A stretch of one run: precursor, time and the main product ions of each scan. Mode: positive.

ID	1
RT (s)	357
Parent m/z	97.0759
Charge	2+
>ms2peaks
54.034 / 1,
55.055 / 1,
56.013 / 3,
56.050 / 22,
57.058 / 2,
68.050 / 2,
70.065 / 7,
80.049 / 6,
82.052 / 4,
97.076 / 100
//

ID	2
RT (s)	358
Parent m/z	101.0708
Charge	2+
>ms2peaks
56.050 / 4,
57.070 / 5,
58.029 / 3,
59.061 / 100,
60.045 / 10,
101.071 / 10
//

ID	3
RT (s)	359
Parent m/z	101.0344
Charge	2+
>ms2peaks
56.050 / 4,
57.070 / 5,
58.029 / 3,
59.061 / 100,
60.045 / 9,
101.035 / 9
//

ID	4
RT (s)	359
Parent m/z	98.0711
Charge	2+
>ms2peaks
54.034 / 14,
56.037 / 7,
56.050 / 3,
57.021 / 5,
57.045 / 21,
71.060 / 3,
81.045 / 51,
98.071 / 100
//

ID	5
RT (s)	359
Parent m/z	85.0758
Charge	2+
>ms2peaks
56.050 / 7,
57.045 / 7,
58.065 / 11,
68.050 / 46,
85.076 / 100
//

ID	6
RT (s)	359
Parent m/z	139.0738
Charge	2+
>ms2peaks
56.050 / 7,
57.021 / 19,
58.029 / 11,
68.997 / 7,
97.076 / 12,
98.047 / 100,
98.071 / 16,
116.972 / 13,
122.071 / 15,
139.074 / 15
//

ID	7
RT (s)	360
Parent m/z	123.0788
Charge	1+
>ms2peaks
80.049 / 9,
82.052 / 100,
123.079 / 4
//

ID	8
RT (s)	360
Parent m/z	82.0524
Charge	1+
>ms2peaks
54.034 / 37,
55.037 / 39,
67.029 / 12,
82.053 / 100
//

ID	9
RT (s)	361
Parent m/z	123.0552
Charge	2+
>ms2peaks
80.049 / 9,
82.052 / 93,
123.055 / 100
//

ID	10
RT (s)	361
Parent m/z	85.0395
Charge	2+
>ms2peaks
57.045 / 1,
58.065 / 1,
68.050 / 4,
85.040 / 100
//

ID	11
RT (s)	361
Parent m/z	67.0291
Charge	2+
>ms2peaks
67.029 / 100
//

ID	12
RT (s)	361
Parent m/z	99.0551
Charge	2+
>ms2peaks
56.050 / 22,
57.045 / 34,
58.029 / 31,
58.065 / 16,
72.044 / 23,
81.070 / 5,
82.048 / 11,
82.065 / 36,
88.004 / 4,
99.055 / 100
//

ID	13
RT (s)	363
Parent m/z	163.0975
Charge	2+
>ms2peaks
54.034 / 100,
57.070 / 23,
81.045 / 85,
82.052 / 12,
89.060 / 17,
110.071 / 9,
122.071 / 64,
123.079 / 11,
136.087 / 13,
163.098 / 86
//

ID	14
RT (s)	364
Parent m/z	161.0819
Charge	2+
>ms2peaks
68.050 / 32,
79.029 / 31,
93.045 / 46,
95.060 / 11,
96.044 / 14,
119.060 / 15,
120.056 / 89,
121.063 / 30,
134.071 / 17,
161.082 / 100
//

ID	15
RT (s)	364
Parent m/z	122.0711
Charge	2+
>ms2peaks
54.034 / 9,
67.029 / 1,
68.050 / 2,
81.021 / 3,
81.045 / 17,
82.048 / 1,
82.052 / 8,
95.060 / 12,
105.045 / 1,
122.071 / 100
//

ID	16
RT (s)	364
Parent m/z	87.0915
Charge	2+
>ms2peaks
56.050 / 2,
59.049 / 2,
59.061 / 6,
60.045 / 3,
69.070 / 13,
69.992 / 2,
70.065 / 41,
87.092 / 100
//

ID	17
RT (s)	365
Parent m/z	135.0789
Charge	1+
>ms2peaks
68.037 / 11,
93.045 / 63,
94.052 / 100,
107.085 / 4,
135.079 / 71
//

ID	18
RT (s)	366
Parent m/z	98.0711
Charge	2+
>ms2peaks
54.034 / 15,
56.037 / 11,
56.050 / 3,
57.021 / 6,
57.045 / 20,
71.060 / 4,
81.045 / 51,
98.071 / 100
//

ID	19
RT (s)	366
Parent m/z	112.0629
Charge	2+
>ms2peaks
70.053 / 100,
70.065 / 13,
71.037 / 95,
71.060 / 21,
85.076 / 7,
89.002 / 32,
95.060 / 10,
98.007 / 20,
112.063 / 30,
117.959 / 8
//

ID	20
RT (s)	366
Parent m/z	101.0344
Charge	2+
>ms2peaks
56.050 / 4,
57.070 / 6,
59.061 / 100,
60.045 / 11,
101.034 / 8
//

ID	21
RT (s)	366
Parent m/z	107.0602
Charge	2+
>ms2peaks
56.050 / 3,
66.034 / 100,
89.060 / 5,
107.060 / 17
//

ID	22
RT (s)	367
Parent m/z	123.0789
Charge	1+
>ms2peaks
80.049 / 7,
82.052 / 100,
123.079 / 4
//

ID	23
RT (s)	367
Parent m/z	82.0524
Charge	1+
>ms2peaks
54.034 / 16,
55.037 / 44,
67.029 / 7,
71.096 / 6,
82.052 / 100
//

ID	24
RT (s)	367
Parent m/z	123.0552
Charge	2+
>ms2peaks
80.049 / 6,
82.052 / 100,
123.055 / 69
//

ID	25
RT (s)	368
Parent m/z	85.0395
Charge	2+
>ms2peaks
56.050 / 1,
57.045 / 1,
58.065 / 1,
68.050 / 4,
85.040 / 100
//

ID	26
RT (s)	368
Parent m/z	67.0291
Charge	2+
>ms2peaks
67.029 / 100
//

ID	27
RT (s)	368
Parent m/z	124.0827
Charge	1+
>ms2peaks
82.052 / 52,
83.024 / 19,
83.056 / 100,
83.060 / 81
//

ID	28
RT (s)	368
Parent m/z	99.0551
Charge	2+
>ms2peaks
56.050 / 25,
57.045 / 32,
58.029 / 28,
58.065 / 18,
71.060 / 5,
72.044 / 22,
81.070 / 5,
82.048 / 10,
82.065 / 41,
99.055 / 100
//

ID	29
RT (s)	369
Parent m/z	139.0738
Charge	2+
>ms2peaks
57.021 / 21,
58.029 / 13,
81.045 / 9,
97.076 / 12,
98.047 / 100,
98.071 / 13,
99.043 / 8,
116.972 / 8,
122.071 / 15,
139.074 / 17
//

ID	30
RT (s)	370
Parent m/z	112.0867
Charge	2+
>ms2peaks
68.049 / 4,
70.053 / 33,
70.065 / 7,
71.037 / 32,
71.060 / 11,
85.076 / 4,
89.002 / 3,
95.060 / 6,
98.007 / 3,
112.087 / 100
//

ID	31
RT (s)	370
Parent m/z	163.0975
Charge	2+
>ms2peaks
54.034 / 62,
55.055 / 6,
57.070 / 15,
81.045 / 64,
82.052 / 7,
89.060 / 14,
122.071 / 52,
123.079 / 11,
136.087 / 13,
163.098 / 100
//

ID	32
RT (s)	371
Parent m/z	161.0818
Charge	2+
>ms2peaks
68.050 / 36,
79.029 / 31,
93.045 / 49,
95.060 / 13,
96.044 / 14,
119.060 / 14,
120.056 / 92,
121.063 / 35,
134.071 / 17,
161.082 / 100
//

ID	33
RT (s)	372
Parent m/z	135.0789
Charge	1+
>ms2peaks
68.037 / 9,
93.045 / 60,
94.052 / 100,
107.085 / 4,
135.079 / 70
//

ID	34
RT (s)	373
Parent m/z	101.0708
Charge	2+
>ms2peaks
56.050 / 3,
57.070 / 6,
58.029 / 3,
59.061 / 100,
60.045 / 12,
101.071 / 11
//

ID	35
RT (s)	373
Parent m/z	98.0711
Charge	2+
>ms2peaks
54.034 / 14,
56.037 / 10,
56.050 / 3,
57.021 / 6,
57.045 / 21,
71.060 / 4,
81.045 / 52,
98.071 / 100
//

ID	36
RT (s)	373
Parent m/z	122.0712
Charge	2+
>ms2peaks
54.034 / 9,
58.029 / 1,
67.029 / 2,
68.049 / 2,
81.021 / 5,
81.045 / 16,
82.052 / 8,
95.060 / 11,
105.045 / 1,
122.071 / 100
//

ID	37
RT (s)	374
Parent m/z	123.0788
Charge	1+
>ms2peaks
80.049 / 4,
82.052 / 100,
123.079 / 5
//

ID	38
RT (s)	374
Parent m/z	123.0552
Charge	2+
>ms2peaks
82.052 / 100,
123.055 / 35
//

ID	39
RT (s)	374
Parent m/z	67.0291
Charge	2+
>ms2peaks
67.029 / 100
//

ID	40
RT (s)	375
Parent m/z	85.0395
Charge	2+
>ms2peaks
68.050 / 4,
85.040 / 100
//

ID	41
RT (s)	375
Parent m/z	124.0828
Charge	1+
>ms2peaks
82.053 / 51,
83.024 / 16,
83.056 / 79,
83.060 / 100
//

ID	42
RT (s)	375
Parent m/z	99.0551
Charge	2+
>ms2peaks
56.050 / 15,
57.045 / 37,
57.935 / 2,
58.029 / 35,
58.065 / 7,
72.044 / 21,
81.070 / 5,
82.048 / 7,
82.065 / 18,
99.055 / 100
//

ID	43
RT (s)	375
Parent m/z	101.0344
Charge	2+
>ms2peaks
56.050 / 3,
57.070 / 5,
59.061 / 100,
60.045 / 10,
101.034 / 7
//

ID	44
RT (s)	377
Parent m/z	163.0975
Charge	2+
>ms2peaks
54.034 / 70,
57.070 / 15,
81.045 / 66,
82.052 / 8,
89.060 / 13,
122.047 / 6,
122.071 / 57,
123.079 / 11,
136.087 / 15,
163.098 / 100
//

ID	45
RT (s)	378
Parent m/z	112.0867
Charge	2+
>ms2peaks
59.061 / 3,
68.050 / 3,
70.053 / 52,
70.065 / 8,
71.037 / 52,
71.060 / 12,
85.076 / 4,
89.002 / 4,
95.060 / 6,
112.087 / 100
//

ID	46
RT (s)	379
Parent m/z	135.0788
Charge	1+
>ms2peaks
68.037 / 10,
93.045 / 61,
94.052 / 100,
135.079 / 72
//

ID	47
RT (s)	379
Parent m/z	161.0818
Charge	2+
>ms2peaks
68.049 / 35,
79.029 / 30,
93.045 / 50,
95.060 / 15,
96.044 / 16,
119.060 / 14,
120.056 / 93,
121.063 / 31,
134.071 / 19,
161.082 / 100
//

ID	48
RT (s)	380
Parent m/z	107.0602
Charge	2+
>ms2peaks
56.050 / 3,
66.034 / 100,
89.060 / 4,
107.060 / 17
//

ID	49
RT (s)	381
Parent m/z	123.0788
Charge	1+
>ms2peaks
82.052 / 100,
123.079 / 4
//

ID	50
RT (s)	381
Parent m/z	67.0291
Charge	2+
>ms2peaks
67.029 / 100
//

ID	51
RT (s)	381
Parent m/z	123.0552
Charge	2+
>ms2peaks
80.049 / 3,
82.052 / 100,
123.055 / 28
//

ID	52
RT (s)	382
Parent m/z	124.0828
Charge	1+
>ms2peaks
82.052 / 55,
83.056 / 100,
83.060 / 93
//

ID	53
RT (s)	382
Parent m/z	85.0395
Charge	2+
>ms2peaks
56.050 / 1,
58.065 / 1,
68.049 / 4,
85.040 / 100
//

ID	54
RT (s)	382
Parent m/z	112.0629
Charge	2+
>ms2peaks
54.034 / 8,
59.061 / 9,
68.049 / 10,
70.053 / 100,
70.065 / 21,
71.037 / 94,
71.060 / 32,
85.076 / 14,
95.060 / 19,
112.063 / 31
//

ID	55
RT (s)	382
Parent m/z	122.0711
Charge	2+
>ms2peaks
52.019 / 1,
54.034 / 9,
67.029 / 2,
68.050 / 2,
81.021 / 5,
81.045 / 17,
82.052 / 9,
95.060 / 15,
105.045 / 1,
122.071 / 100
//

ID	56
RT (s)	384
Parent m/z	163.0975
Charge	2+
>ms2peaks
54.034 / 69,
57.070 / 13,
81.045 / 70,
82.052 / 9,
89.060 / 12,
122.047 / 7,
122.071 / 61,
123.079 / 10,
136.087 / 15,
163.098 / 100
//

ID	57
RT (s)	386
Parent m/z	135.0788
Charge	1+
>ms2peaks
68.037 / 9,
93.045 / 60,
94.052 / 100,
107.086 / 3,
135.079 / 72
//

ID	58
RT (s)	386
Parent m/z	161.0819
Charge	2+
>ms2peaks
68.050 / 32,
79.029 / 31,
93.045 / 49,
95.060 / 14,
96.044 / 13,
119.060 / 11,
120.056 / 85,
121.063 / 33,
134.071 / 20,
161.082 / 100
//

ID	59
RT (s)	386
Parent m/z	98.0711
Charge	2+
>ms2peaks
54.034 / 16,
56.037 / 15,
56.050 / 3,
57.021 / 11,
57.045 / 22,
71.060 / 4,
81.045 / 54,
98.071 / 100
//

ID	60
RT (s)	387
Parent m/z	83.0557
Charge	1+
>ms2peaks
55.055 / 13,
56.050 / 100
//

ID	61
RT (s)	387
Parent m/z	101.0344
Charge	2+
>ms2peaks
55.055 / 3,
56.050 / 4,
57.070 / 6,
59.061 / 100,
60.045 / 11,
101.035 / 9
//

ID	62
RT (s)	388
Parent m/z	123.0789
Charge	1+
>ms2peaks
82.052 / 100,
123.079 / 4
//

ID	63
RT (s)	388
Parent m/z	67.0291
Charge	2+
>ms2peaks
67.029 / 100
//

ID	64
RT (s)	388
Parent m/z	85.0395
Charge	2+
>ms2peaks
58.065 / 1,
68.050 / 3,
85.040 / 100
//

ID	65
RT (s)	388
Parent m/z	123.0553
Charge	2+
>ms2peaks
82.052 / 100,
123.055 / 23
//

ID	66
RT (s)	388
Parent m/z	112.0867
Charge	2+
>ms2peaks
55.018 / 4,
59.061 / 3,
68.050 / 4,
70.053 / 77,
71.037 / 73,
71.060 / 13,
85.076 / 4,
95.060 / 6,
112.087 / 100
//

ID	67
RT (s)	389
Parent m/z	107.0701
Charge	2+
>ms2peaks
66.034 / 100
//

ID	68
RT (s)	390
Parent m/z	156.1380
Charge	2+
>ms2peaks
58.065 / 100,
83.049 / 8,
156.138 / 27
//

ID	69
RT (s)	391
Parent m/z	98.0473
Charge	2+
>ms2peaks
54.034 / 25,
56.037 / 23,
56.050 / 4,
57.021 / 12,
57.045 / 38,
71.060 / 9,
81.045 / 100,
98.047 / 38
//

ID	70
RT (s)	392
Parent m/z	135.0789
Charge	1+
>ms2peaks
68.037 / 9,
93.045 / 60,
94.052 / 100,
135.079 / 69
//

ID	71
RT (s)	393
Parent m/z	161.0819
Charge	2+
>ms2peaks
68.050 / 35,
79.029 / 30,
93.045 / 52,
95.060 / 14,
96.044 / 15,
119.060 / 13,
120.056 / 94,
121.063 / 31,
134.071 / 19,
161.082 / 100
//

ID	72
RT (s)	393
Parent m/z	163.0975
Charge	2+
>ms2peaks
54.034 / 94,
57.070 / 19,
81.045 / 84,
82.052 / 12,
89.060 / 14,
122.047 / 13,
122.071 / 69,
123.079 / 13,
136.087 / 17,
163.098 / 100
//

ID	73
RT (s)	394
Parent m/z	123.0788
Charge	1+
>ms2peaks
82.052 / 100,
123.079 / 4
//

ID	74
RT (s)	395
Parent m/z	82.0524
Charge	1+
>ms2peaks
54.034 / 9,
55.037 / 25,
57.973 / 5,
67.029 / 11,
82.052 / 100
//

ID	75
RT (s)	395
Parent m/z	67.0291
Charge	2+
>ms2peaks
67.029 / 100
//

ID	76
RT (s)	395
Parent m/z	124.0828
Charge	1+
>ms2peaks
82.052 / 49,
83.056 / 71,
83.060 / 100
//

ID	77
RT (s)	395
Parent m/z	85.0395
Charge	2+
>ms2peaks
68.050 / 2,
85.040 / 100
//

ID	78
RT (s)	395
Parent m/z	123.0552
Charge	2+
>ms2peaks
82.052 / 100,
123.055 / 15
//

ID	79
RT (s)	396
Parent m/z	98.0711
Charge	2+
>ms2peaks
54.034 / 17,
56.037 / 14,
56.050 / 2,
57.021 / 12,
57.045 / 23,
71.060 / 5,
81.045 / 55,
98.071 / 100
//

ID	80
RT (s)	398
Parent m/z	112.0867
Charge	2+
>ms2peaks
54.034 / 2,
55.018 / 3,
59.061 / 3,
68.049 / 3,
70.053 / 64,
71.037 / 58,
71.060 / 15,
85.076 / 4,
95.060 / 6,
112.087 / 100
//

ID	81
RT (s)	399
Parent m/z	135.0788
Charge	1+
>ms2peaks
68.037 / 10,
93.045 / 56,
94.052 / 100,
135.079 / 69
//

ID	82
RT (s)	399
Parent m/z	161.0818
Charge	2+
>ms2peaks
68.050 / 36,
79.029 / 34,
93.045 / 54,
95.060 / 14,
96.044 / 17,
119.060 / 15,
120.056 / 100,
121.063 / 33,
134.071 / 20,
161.082 / 97
//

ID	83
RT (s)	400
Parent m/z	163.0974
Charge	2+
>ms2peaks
54.034 / 100,
57.070 / 16,
81.045 / 90,
82.052 / 9,
89.060 / 17,
122.047 / 21,
122.071 / 77,
123.079 / 12,
136.087 / 16,
163.098 / 98
//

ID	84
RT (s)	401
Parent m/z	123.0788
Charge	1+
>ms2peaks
82.052 / 100,
123.079 / 5
//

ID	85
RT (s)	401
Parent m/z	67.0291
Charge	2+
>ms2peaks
67.029 / 100
//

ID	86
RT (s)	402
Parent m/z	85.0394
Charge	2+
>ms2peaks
68.049 / 3,
85.040 / 100
//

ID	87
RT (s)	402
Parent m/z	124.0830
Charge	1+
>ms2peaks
82.052 / 2,
83.056 / 4,
83.060 / 4,
124.087 / 100
//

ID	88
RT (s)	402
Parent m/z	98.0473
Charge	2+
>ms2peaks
54.034 / 28,
56.037 / 28,
57.021 / 16,
57.045 / 41,
71.060 / 8,
81.045 / 100,
98.047 / 57
//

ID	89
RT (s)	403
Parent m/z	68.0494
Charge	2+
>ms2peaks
68.026 / 14,
68.032 / 58,
68.050 / 100
//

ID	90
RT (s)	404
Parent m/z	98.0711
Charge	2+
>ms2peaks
54.034 / 14,
56.037 / 12,
56.050 / 3,
57.021 / 10,
57.045 / 24,
71.060 / 5,
81.045 / 52,
98.071 / 100
//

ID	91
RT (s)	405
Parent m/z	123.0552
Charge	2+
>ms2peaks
82.052 / 100,
123.055 / 10
//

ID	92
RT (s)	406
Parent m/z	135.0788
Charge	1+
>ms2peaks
68.037 / 10,
93.045 / 60,
94.052 / 100,
135.079 / 68
//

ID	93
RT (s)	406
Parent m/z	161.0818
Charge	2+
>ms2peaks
68.050 / 33,
79.029 / 30,
93.045 / 52,
95.060 / 15,
96.044 / 15,
119.060 / 13,
120.056 / 88,
121.063 / 31,
134.071 / 16,
161.082 / 100
//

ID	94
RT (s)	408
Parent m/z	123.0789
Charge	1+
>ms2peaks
82.052 / 100,
123.079 / 5
//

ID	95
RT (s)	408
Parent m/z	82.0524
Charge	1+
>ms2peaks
52.928 / 7,
54.034 / 17,
55.037 / 52,
62.941 / 8,
79.019 / 7,
82.052 / 100
//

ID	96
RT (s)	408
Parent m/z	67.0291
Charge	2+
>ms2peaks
67.029 / 100
//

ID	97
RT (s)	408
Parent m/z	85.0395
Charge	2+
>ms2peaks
68.049 / 2,
85.040 / 100
//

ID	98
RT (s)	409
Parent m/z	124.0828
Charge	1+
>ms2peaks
82.052 / 43,
83.024 / 22,
83.056 / 83,
83.060 / 100
//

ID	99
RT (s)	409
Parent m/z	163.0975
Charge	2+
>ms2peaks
54.034 / 100,
57.070 / 14,
81.045 / 86,
82.052 / 11,
89.060 / 12,
122.047 / 9,
122.071 / 72,
123.079 / 11,
136.087 / 16,
163.098 / 94
//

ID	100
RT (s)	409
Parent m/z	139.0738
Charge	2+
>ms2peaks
57.021 / 19,
57.045 / 6,
58.029 / 11,
68.997 / 6,
81.045 / 10,
97.076 / 6,
98.047 / 100,
98.071 / 12,
122.071 / 16,
139.074 / 14
//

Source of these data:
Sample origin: Mus musculus
Mass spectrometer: Thermo Exactive Plus Orbitrap
This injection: genotype: wild type; method: HILIC, positive mode; time: 9 h; treatment: cystine starvation plus LPS; material: bone marrow-derived macrophages; chromatography: HILIC; XBridge BEH Amide (150 x 2.1mm, 2.5um)
Data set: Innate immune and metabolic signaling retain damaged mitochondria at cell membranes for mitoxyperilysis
